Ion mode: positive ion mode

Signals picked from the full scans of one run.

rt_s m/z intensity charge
1062 737.584 8.7e1 -
1062 653.558 8.5e1 -
1062 694.715 7.4e1 -
1062 673.534 6.8e1 -
1062 406.337 5.7e1 -
1062 751.512 5.6e1 -
1062 575.520 1.7e2 -
1062 451.397 1.7e2 -
1062 543.454 1.6e2 -
1062 495.464 1.6e2 -
1062 668.611 1.6e2 -
1062 652.662 1.5e2 -
1062 643.556 1.5e2 -
1062 447.361 1.4e2 -
1062 654.583 1.3e2 -
1062 484.483 1.0e2 -
1062 500.413 9.4e1 -
1062 460.381 9.2e1 -
1062 714.678 8.5e1 -
1062 651.530 7.1e1 -
1062 499.508 5.8e1 -
1062 291.257 5.0e1 -
1063 421.351 1.7e2 -
1063 539.531 1.6e2 -
1063 688.656 1.5e2 -
1063 431.337 1.4e2 -
1063 513.417 1.3e2 -
1063 443.340 1.3e2 -
1063 703.556 1.2e2 -
1063 569.469 1.1e2 -
1063 368.309 7.2e1 -
1063 773.614 5.3e1 -
1063 489.409 1.7e2 -
1063 553.544 1.6e2 -
1063 515.432 1.6e2 -
1063 690.679 1.4e2 -
1063 541.440 1.2e2 -
1063 397.350 1.1e2 -
1063 665.657 1.0e2 -
1063 673.639 8.6e1 -
1063 394.347 8.4e1 -
1063 412.382 7.3e1 -
1063 500.514 4.8e1 -
1064 503.428 1.7e2 -
1064 559.495 1.7e2 -
1064 599.514 1.6e2 -
1064 647.601 1.6e2 -
1064 688.666 1.5e2 -
1064 450.404 1.5e2 -
1064 407.337 1.5e2 -
1064 516.448 1.3e2 -
1064 502.435 1.3e2 -
1064 497.476 1.2e2 -
1064 655.559 1.2e2 -
1064 446.353 1.0e2 -
1064 469.373 8.7e1 -
1064 556.575 7.1e1 -
1064 745.595 6.8e1 -
1064 432.351 6.7e1 -
1064 511.399 6.6e1 -
1064 368.316 6.5e1 -
1064 772.615 6.5e1 -
1064 542.564 6.3e1 -
1064 732.725 6.2e1 -
1064 718.552 5.4e1 -
1064 525.513 1.7e2 -
1064 481.446 1.6e2 -
1064 658.515 1.6e2 -
1064 461.383 1.4e2 -
1064 433.353 1.4e2 -
1064 453.413 1.4e2 -
1064 596.504 1.2e2 -
1064 408.358 1.2e2 -
1064 727.631 9.8e1 -
1064 514.430 9.4e1 -
1064 611.631 9.2e1 -
1064 639.644 7.3e1 -
1064 790.596 6.9e1 -
1064 782.653 6.8e1 -
1065 527.438 1.6e2 -
1065 488.417 1.4e2 -
1065 631.590 1.3e2 -
1065 702.548 1.2e2 -
1065 647.628 1.2e2 -
1065 439.399 1.2e2 -
1065 540.448 1.1e2 -
1065 651.659 1.0e2 -
1065 568.471 9.8e1 -
1065 470.456 9.3e1 -
1065 906.724 8.2e1 1
1065 567.454 8.1e1 -
1065 761.592 7.3e1 -
1065 768.669 6.9e1 -
1065 336.296 5.9e1 -
1065 381.330 5.7e1 -
1065 681.693 5.1e1 -
1066 464.419 1.7e2 -
1066 485.387 1.7e2 -
1066 567.558 1.6e2 -
1066 487.393 1.6e2 -
1066 609.607 1.5e2 -
1066 657.569 1.5e2 -
1066 595.592 1.5e2 -
1066 435.370 1.3e2 -
1066 696.615 1.1e2 -
1066 652.562 9.1e1 -
1066 472.381 7.3e1 -
1066 514.531 6.9e1 -
1066 689.678 6.4e1 -
1066 751.635 6.1e1 -
1066 730.563 5.9e1 -
1066 490.433 1.7e2 -
1066 626.555 1.6e2 -
1066 712.621 1.6e2 -
1066 495.466 1.5e2 -
1066 641.546 1.5e2 -
1066 685.581 1.4e2 -
1066 512.416 1.4e2 -
1066 436.387 1.2e2 -
1066 675.655 1.1e2 -
1066 448.382 1.0e2 -
1066 379.306 8.7e1 -
1066 645.612 8.6e1 -
1066 322.299 8.0e1 -
1066 444.348 6.8e1 -
1066 719.540 6.7e1 -
1066 403.301 5.1e1 -
1066 927.706 4.9e1 -
1067 635.618 1.7e2 -
1067 397.346 1.3e2 -
1067 422.372 1.1e2 -
1067 425.379 1.1e2 -
1067 659.532 1.1e2 -
1067 667.579 1.1e2 -
1067 336.302 6.4e1 -
1067 195.128 5.0e1 -
1067 545.479 1.7e2 -
1067 638.651 1.6e2 -
1067 575.528 1.5e2 -
1067 613.527 1.4e2 -
1067 470.468 9.1e1 -
1067 644.487 8.4e1 -
1068 668.587 1.1e2 -
1068 746.563 1.1e2 1
1068 743.584 7.3e1 -
1068 610.188 6.8e1 -
1068 484.831 1.4e2 -
1068 661.640 1.2e2 -
1068 504.835 6.6e1 -
1068 482.837 6.4e1 -
1069 339.886 1.4e2 -
1069 420.800 1.1e2 -
1069 463.820 8.2e1 -
1069 104.013 1.2e2 -
1070 146.988 1.6e2 -
1070 270.894 1.6e2 -
1070 111.524 1.0e2 -
1071 158.009 1.4e2 -
1071 286.842 1.4e2 -
1071 148.940 8.1e1 -
1071 170.970 8.1e1 -
1071 153.992 5.7e1 -
1071 199.987 1.1e2 -
1071 196.001 6.0e1 -
1072 279.864 6.7e1 -
1072 140.963 5.7e1 -
1072 253.843 5.1e1 -
1072 241.891 1.3e2 -
1072 277.866 1.3e2 -
1072 130.014 1.0e2 -
1072 326.885 7.0e1 -
1072 163.998 6.4e1 -
1072 102.018 5.7e1 -
1072 165.989 5.4e1 -
1073 153.956 1.4e2 -
1073 156.975 9.4e1 -
1073 110.524 9.2e1 -
1073 512.824 4.2e1 -
1073 153.958 1.6e2 -
1073 271.891 7.3e1 -
1073 126.970 5.0e1 -
1073 371.807 4.2e1 -
1074 304.890 1.3e2 -
1074 169.986 1.1e2 -
1074 139.001 6.8e1 -
1074 145.936 5.9e1 -
1074 309.882 3.8e1 -
1074 153.005 5.7e1 -
1074 176.979 4.3e1 -
1075 288.888 7.5e1 -
1075 263.873 7.1e1 -
1075 298.892 6.5e1 -
1075 109.025 4.7e1 -
1075 297.886 1.5e2 -
1075 114.972 1.2e2 -
1075 171.999 1.1e2 -
1075 183.995 8.5e1 -
1075 494.806 6.7e1 -
1075 312.889 4.9e1 -
1075 117.940 4.0e1 -
